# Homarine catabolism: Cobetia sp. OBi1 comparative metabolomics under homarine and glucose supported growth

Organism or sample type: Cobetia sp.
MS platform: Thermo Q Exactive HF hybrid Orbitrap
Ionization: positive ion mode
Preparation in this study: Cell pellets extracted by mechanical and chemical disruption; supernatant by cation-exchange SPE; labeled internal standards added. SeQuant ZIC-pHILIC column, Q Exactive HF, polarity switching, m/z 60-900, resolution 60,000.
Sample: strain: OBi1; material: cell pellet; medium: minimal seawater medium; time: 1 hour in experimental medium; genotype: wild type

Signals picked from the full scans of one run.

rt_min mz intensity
2.64 229.200 8.0e3
2.66 115.069 2.3e4
2.66 226.180 9.9e3
2.67 355.103 7.9e3
2.69 312.910 9.1e3
2.71 151.092 1.6e4
2.71 148.073 1.3e4
2.71 260.151 9.8e3
2.72 239.176 1.0e4
2.74 94.046 1.2e4
2.76 158.097 9.1e3
2.78 153.091 9.1e3
2.79 97.040 4.9e4
2.79 123.080 1.2e4
2.83 287.062 1.1e4
2.88 168.096 5.3e4
2.88 357.099 9.3e3
2.90 180.102 7.9e3
2.91 123.081 1.6e4
2.91 476.168 9.6e3
2.93 182.118 8.1e3
2.95 171.096 9.3e3
2.95 185.184 8.9e3
2.98 291.273 9.5e3
3.00 272.970 6.0e4
3.00 175.039 3.4e4
3.00 216.067 1.6e4
3.00 265.080 1.5e4
3.00 302.197 1.0e4
3.01 131.076 4.0e4
3.01 139.095 8.3e3
3.01 286.118 8.1e3
3.05 520.356 1.2e4
3.07 107.061 4.2e4
3.07 287.105 4.0e4
3.07 120.056 3.9e4
3.07 141.001 3.0e4
3.07 134.097 1.8e4
3.07 106.066 1.8e4
3.07 113.046 1.2e4
3.07 128.144 1.2e4
3.07 97.051 1.2e4
3.07 126.078 9.9e3
3.07 105.070 9.7e3
3.07 192.175 8.5e3
3.08 96.045 7.2e4
3.08 313.997 6.4e4
3.08 96.056 4.8e4
3.08 69.045 3.0e4
3.08 85.052 1.8e4
3.08 148.112 1.6e4
3.08 158.097 1.3e4
3.08 233.112 1.1e4
3.08 150.128 1.0e4
3.08 126.128 9.8e3
3.08 152.949 9.6e3
3.10 285.099 1.4e4
3.10 312.230 1.3e4
3.10 148.097 1.2e4
3.10 309.117 8.8e3
3.10 211.108 8.7e3
3.12 212.075 2.5e4
3.12 291.106 1.8e4
3.13 294.164 1.0e4
3.17 303.109 1.1e4
3.17 444.867 9.6e3
3.17 218.154 9.2e3
3.17 122.060 8.7e3
3.17 136.112 8.2e3
3.17 290.197 7.9e3
3.18 208.170 1.3e4
3.18 126.103 1.1e4
3.18 186.186 1.0e4
3.18 381.138 7.9e3
3.20 72.045 8.2e3
3.20 121.102 8.0e3
3.22 121.040 1.9e4
3.22 85.040 9.6e3
3.22 219.098 8.4e3
3.23 193.109 1.0e4
3.25 123.081 1.6e4
3.25 197.104 1.1e4
3.27 259.075 9.6e3
3.27 442.870 8.4e3
3.28 336.327 1.0e4
3.28 239.945 8.2e3
3.30 140.082 2.7e4
3.30 170.078 9.0e3
3.30 140.986 8.3e3
3.32 117.111 1.3e4
3.32 121.076 9.2e3
3.35 152.068 1.0e4
3.35 164.136 9.1e3
3.37 168.066 3.0e4
3.37 123.080 1.3e4
3.38 125.079 3.4e4
3.38 189.095 1.6e4
3.38 272.259 1.2e4
3.38 118.062 1.1e4
3.38 144.928 8.1e3
3.38 239.150 8.1e3
3.38 721.507 7.9e3
3.40 474.894 9.6e3
3.40 362.218 8.6e3
3.42 150.078 1.6e4
3.42 394.353 9.0e3
3.43 150.055 1.6e4
3.43 166.098 1.4e4
3.45 316.321 1.0e4
3.45 384.359 8.0e3
3.45 132.965 7.9e3
3.47 170.100 3.5e4
3.47 239.945 9.2e3
3.47 139.076 7.9e3
3.48 90.056 8.2e3
3.50 139.018 1.1e4
3.52 172.091 8.3e4
3.52 123.081 1.4e4
3.52 350.327 1.0e4
3.55 154.080 5.1e4
3.57 141.066 7.7e4
3.57 452.395 8.5e3
3.57 150.027 8.3e3
3.58 152.071 8.3e4
3.58 173.100 6.1e4
3.58 137.065 2.6e4
3.58 337.161 1.2e4
3.58 137.059 9.2e3
3.58 121.101 8.5e3
3.60 134.060 2.1e4
3.60 174.107 1.9e4
3.60 254.115 1.0e4
3.60 482.406 1.0e4
3.60 112.112 9.3e3
3.60 94.046 8.2e3
3.60 180.102 8.1e3
3.62 198.149 1.1e4
3.62 316.285 1.0e4
3.62 296.171 9.8e3
3.62 442.869 8.3e3
3.63 239.150 8.6e3
3.65 186.076 7.7e4
3.65 379.172 2.3e4
3.65 627.319 1.1e4
3.65 318.191 9.6e3
3.65 185.184 8.5e3
3.67 298.090 8.0e4
3.67 144.066 5.1e4
3.67 273.095 3.1e4
3.67 349.197 2.9e4
3.67 363.177 2.0e4
3.67 253.106 1.8e4
3.67 126.055 1.7e4
3.67 547.148 1.5e4
3.67 314.064 1.2e4
3.67 502.090 1.1e4
3.67 218.154 9.5e3
3.67 150.092 8.0e3
3.67 359.054 7.9e3
3.67 200.238 7.8e3
3.68 155.101 1.6e4
3.68 78.956 9.3e3
3.68 257.095 8.4e3
3.68 209.013 8.0e3
3.72 85.040 8.2e3
3.74 139.095 8.4e3
3.75 456.884 8.1e3
3.79 151.116 1.4e4
3.79 469.939 1.4e4
3.82 244.264 2.3e4
3.82 474.894 8.7e3
3.82 316.285 8.6e3
3.82 140.986 7.8e3
3.84 88.022 4.4e4
3.84 134.027 1.1e4
3.84 134.081 9.4e3
3.84 384.359 9.0e3
3.84 304.285 8.9e3
3.84 113.060 8.7e3
3.85 258.280 1.5e4
3.85 180.121 1.5e4
3.85 663.454 9.9e3
3.85 180.102 8.3e3
3.87 164.101 5.6e4
3.87 371.327 8.4e3
3.89 258.170 1.5e4
3.89 216.171 1.0e4
3.90 315.301 2.8e4
3.90 288.944 1.5e4
3.90 552.872 1.2e4
3.90 199.144 7.9e3
3.94 97.051 1.1e4
3.96 112.062 7.9e4
3.96 96.056 3.7e4
3.96 120.056 2.0e4
3.96 85.052 1.3e4
3.96 90.056 8.9e3
3.99 452.395 1.1e4
3.99 334.223 9.0e3
3.99 226.054 8.0e3
